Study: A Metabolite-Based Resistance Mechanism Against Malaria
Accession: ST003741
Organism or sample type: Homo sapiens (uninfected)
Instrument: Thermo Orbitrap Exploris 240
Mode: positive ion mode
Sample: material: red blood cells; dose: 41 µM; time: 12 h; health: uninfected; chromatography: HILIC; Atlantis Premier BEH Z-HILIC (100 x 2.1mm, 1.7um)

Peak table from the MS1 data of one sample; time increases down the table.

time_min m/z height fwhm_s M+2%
1.58 480.3436 3.9e5 3 -
1.58 482.3595 3.8e5 4 -
1.58 202.1798 3.3e5 5 -
1.58 482.3232 3.2e5 4 -
1.58 120.0475 2.8e5 5 -
1.58 697.1887 2.6e5 5 -
1.58 468.3438 2.4e5 3 -
1.58 452.3126 2.0e5 3 -
1.58 720.2340 1.6e5 7 -
1.58 62.0183 1.4e5 4 -
1.58 468.3073 1.4e5 3 -
1.58 518.3213 1.3e5 4 -
1.58 166.0859 1.2e5 6 -
1.58 508.3750 1.1e5 3 -
1.58 660.1656 8.5e4 11 -
1.60 616.2018 3.2e5 7 -
1.60 487.3513 2.4e5 4 -
1.60 128.1431 1.8e5 3 -
1.60 680.4786 1.3e5 80 -
1.60 660.2126 1.3e5 13 -
1.60 68.4632 1.1e5 6 -
1.60 662.1765 8.0e4 14 -
1.60 425.3659 6.8e4 15 -
1.61 184.9852 2.3e5 65 -
1.61 706.2185 1.6e5 13 -
1.61 690.1085 1.6e5 24 -
1.61 184.1693 1.3e5 5 -
1.61 682.1675 8.7e4 17 -
1.63 674.1340 1.6e5 36 -
1.63 652.1480 1.4e5 23 -
1.63 298.2736 8.1e4 51 -
1.63 692.1056 6.7e4 11 -
1.63 226.1798 6.5e4 17 -
1.65 293.1491 6.2e5 4 -
1.65 146.1537 2.1e5 5 -
1.66 194.1172 1.8e5 9 -
1.66 653.1400 9.0e4 42 -
1.66 180.1380 7.5e4 4 -
1.66 334.2218 6.7e4 7 -
1.68 83.0602 2.8e5 53 -
1.68 139.0500 2.0e5 5 -
1.68 94.0319 7.6e4 17 -
1.68 183.0761 6.9e4 5 -
1.68 675.1374 6.3e4 17 -
1.69 132.1017 2.8e5 104 -
1.69 651.1443 2.8e5 43 -
1.69 223.1074 1.2e5 4 -
1.71 169.0686 4.2e5 5 -
1.71 188.1642 9.9e4 6 -
1.74 61.0476 1.6e5 42 -
1.74 835.2856 1.5e5 8 16
1.75 80.0244 5.8e5 5 -
1.75 102.1275 2.9e5 8 -
1.77 171.1489 3.3e5 171 -
1.77 168.0602 6.2e4 5 -
1.78 88.1119 7.8e4 6 -
1.81 168.0606 1.1e5 11 -
1.81 168.0690 1.0e5 16 -
1.81 785.2395 8.7e4 13 -
1.81 617.1451 6.9e4 17 -
1.83 358.2065 7.5e4 13 -
1.83 200.0914 6.9e4 9 -
1.85 194.1172 2.1e5 10 -
1.85 212.0721 2.0e5 16 -
1.85 118.1224 1.1e5 7 -
1.86 80.0244 4.8e5 15 -
1.86 211.0757 6.7e4 12 -
1.88 184.0964 1.4e5 12 -
1.88 190.0471 8.9e4 12 -
1.89 144.0653 7.0e4 63 -
1.92 111.0914 2.7e5 29 -
1.95 230.0954 1.4e5 7 -
1.95 159.0472 7.9e4 8 -
1.95 791.2420 6.2e4 8 -
1.97 377.1337 6.8e4 13 -
2.00 258.1696 3.1e5 7 -
2.02 266.1383 1.6e5 10 -
2.03 314.1805 2.4e5 14 -
2.05 194.1172 2.1e5 16 -
2.05 160.1078 8.0e4 7 -
2.06 195.1224 4.6e5 21 -
2.06 83.0602 2.4e5 5 -
2.06 114.0660 2.2e5 4 -
2.08 118.0860 1.9e5 36 -
2.08 116.1068 7.6e4 12 -
2.08 397.1534 6.7e4 9 -
2.09 97.0758 2.3e5 18 -
2.09 353.0472 1.3e5 7 -
2.11 244.1540 2.8e5 12 -
2.12 267.1450 8.1e4 12 -
2.14 692.1845 2.1e5 5 -
2.15 274.1392 1.0e5 10 -
2.17 100.1119 1.3e5 76 -
2.20 83.0602 2.5e5 11 -
2.26 120.0653 1.5e5 11 -
2.28 253.1278 9.1e4 17 -
2.29 152.0704 2.0e5 17 -
2.29 298.1856 1.1e5 18 -
2.29 283.1018 9.2e4 12 -
2.31 270.1544 9.8e4 16 -
2.31 242.1747 7.2e4 15 -
2.32 195.1224 4.4e5 14 -
2.32 81.0168 2.7e5 17 -
2.32 275.1098 1.3e5 17 -
2.34 136.0616 4.2e5 13 -
2.34 281.1047 2.8e5 11 -
2.35 79.0221 1.4e5 4 -
2.35 377.1451 7.0e4 11 -
2.37 347.1232 1.8e5 15 -
2.40 194.1172 2.1e5 19 -
2.43 192.1591 9.6e4 13 -
2.46 195.1224 4.3e5 9 -
2.48 274.1393 6.8e4 14 -
2.49 200.0849 3.0e5 10 -
2.49 208.1329 2.1e5 15 -
2.51 111.0915 2.5e5 43 -
2.51 181.0094 1.1e5 6 -
2.52 181.0830 6.2e5 5 -
2.52 176.9995 2.8e5 4 -
2.52 196.9833 9.1e4 6 -
2.54 83.0602 3.5e5 21 -
2.54 134.1174 3.3e5 5 -
2.54 76.0392 3.0e5 5 -
2.57 258.9526 9.7e4 15 -
2.57 162.1294 9.5e4 16 -
2.59 195.1224 4.4e5 6 -
2.59 231.0836 1.4e5 18 -
2.59 160.0245 7.2e4 17 -
2.60 311.0397 1.4e5 17 -
2.60 295.1648 1.2e5 12 -
2.60 137.0518 1.1e5 15 -
2.60 375.0089 7.5e4 15 -
2.62 176.9995 3.0e5 9 -
2.62 176.0047 2.4e5 17 -
2.62 465.0417 7.7e4 12 66
2.62 175.9984 6.6e4 17 -
2.62 466.3014 6.6e4 17 -
2.63 202.1798 1.8e5 13 -
2.63 265.1179 1.6e5 16 -
2.63 252.1420 1.1e5 13 -
2.65 122.0962 1.2e5 196 -
2.66 195.0986 1.3e5 15 -
2.66 137.0396 1.1e5 15 -
2.66 290.1958 7.2e4 15 -
2.68 296.0691 2.3e5 15 -
2.68 160.0308 2.1e5 17 -
2.68 274.0811 1.1e5 12 -
2.68 139.0521 7.4e4 14 -
2.68 307.1220 7.0e4 15 -
2.68 302.1957 6.9e4 19 -
2.68 182.0863 6.4e4 17 -
2.69 83.0602 3.0e5 7 -
2.69 118.0860 2.5e5 48 -
2.69 118.0609 6.5e4 13 -
2.72 276.1008 4.4e5 14 -
2.72 337.1324 4.0e5 15 6
2.72 176.9995 2.6e5 4 -
2.74 158.1537 1.2e5 21 -
2.74 79.0222 8.2e4 5 -
2.74 86.0962 8.0e4 41 -
2.74 160.1137 6.3e4 8 -
2.76 94.0649 5.6e5 5 -
2.77 226.1005 2.8e5 16 -
2.77 209.1016 1.4e5 17 -
2.77 254.1595 9.1e4 14 -
2.79 172.1329 2.7e5 58 -
2.79 420.3313 6.5e4 47 -
2.80 94.0649 5.8e5 8 -
2.80 195.1224 4.4e5 9 -
2.80 83.0602 2.6e5 12 -
2.83 248.1470 3.7e5 6 -
2.86 651.1444 2.0e5 13 28
2.86 88.0755 1.8e5 27 -
2.86 192.1050 6.9e4 14 -
2.88 195.1224 4.2e5 5 -
2.88 669.1786 6.4e4 11 26
2.91 163.1227 8.1e4 18 -
2.92 195.1224 4.3e5 14 -
2.92 214.1183 9.4e4 16 -
2.94 200.0849 4.1e5 12 5
2.94 194.1172 1.6e5 17 -
2.94 167.0925 1.1e5 23 -
2.96 247.1349 1.3e5 6 -
3.02 246.1867 7.9e4 16 -
3.02 700.1369 6.4e4 36 -
3.03 245.1281 3.3e5 17 -
3.03 76.0391 3.2e5 42 -
3.03 247.1521 2.2e5 16 -
3.03 194.1172 1.9e5 7 -
3.03 862.3116 1.4e5 14 -
3.03 247.1545 8.4e4 16 -
3.03 247.1305 6.3e4 9 -
3.05 248.1411 2.2e5 15 -
3.05 269.1256 2.1e5 17 -
3.05 291.1811 6.9e4 15 -
3.06 305.1967 2.2e5 15 -
3.06 61.0476 1.7e5 49 -
3.06 684.1630 1.3e5 30 -
3.08 201.1383 2.7e5 11 -
3.08 111.0915 2.7e5 18 -
